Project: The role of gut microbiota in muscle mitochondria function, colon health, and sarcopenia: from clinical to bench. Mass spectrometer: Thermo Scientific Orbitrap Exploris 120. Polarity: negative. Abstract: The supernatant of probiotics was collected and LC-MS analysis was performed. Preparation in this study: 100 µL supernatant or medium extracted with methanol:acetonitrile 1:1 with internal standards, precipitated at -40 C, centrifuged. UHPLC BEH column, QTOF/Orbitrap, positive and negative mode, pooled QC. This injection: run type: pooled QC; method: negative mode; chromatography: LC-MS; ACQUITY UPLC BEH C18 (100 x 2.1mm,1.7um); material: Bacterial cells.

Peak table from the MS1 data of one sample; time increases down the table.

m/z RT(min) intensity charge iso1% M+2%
582.3 3.70 2.3e5 - - -
832.4 3.70 1.4e5 - - -
535.2 3.70 1.0e5 - - -
868.4 3.70 9.9e4 - - -
670.3 3.70 9.8e4 - - -
1172.6 3.70 7.5e4 - - -
595.3 3.71 1.1e6 1 38 -
853.4 3.71 5.7e5 - - -
297.1 3.71 5.4e5 - - -
474.2 3.71 4.0e5 - - -
268.1 3.71 2.9e5 - - -
208.1 3.71 2.5e5 - - -
122.1 3.71 2.3e5 - - -
274.1 3.71 2.1e5 - - -
166.1 3.71 2.0e5 - - -
745.4 3.71 1.6e5 - - -
831.9 3.71 1.5e5 - - -
882.4 3.71 1.3e5 - - -
405.2 3.72 1.9e6 1 12 -
811.4 3.72 1.7e6 1 37 10
405.7 3.72 9.2e5 - - -
316.5 3.72 5.2e5 - - -
483.2 3.72 3.3e5 - - -
442.7 3.72 2.8e5 - - -
624.3 3.72 2.5e5 - - -
634.2 3.72 2.5e5 - - -
139.0 3.72 2.1e5 - - -
365.1 3.72 1.3e5 - - -
441.2 3.72 9.5e4 - - -
108.0 3.72 9.2e4 - - -
470.2 3.73 1.2e6 1 20 -
489.2 3.73 1.0e6 1 29 -
611.1 3.73 9.7e5 1 21 -
344.2 3.73 3.1e5 - - -
566.3 3.73 2.7e5 - - -
648.4 3.73 1.9e5 - - -
923.6 3.73 1.8e5 - - -
169.0 3.73 1.5e5 - - -
648.9 3.73 1.5e5 - - -
992.4 3.73 1.2e5 - - -
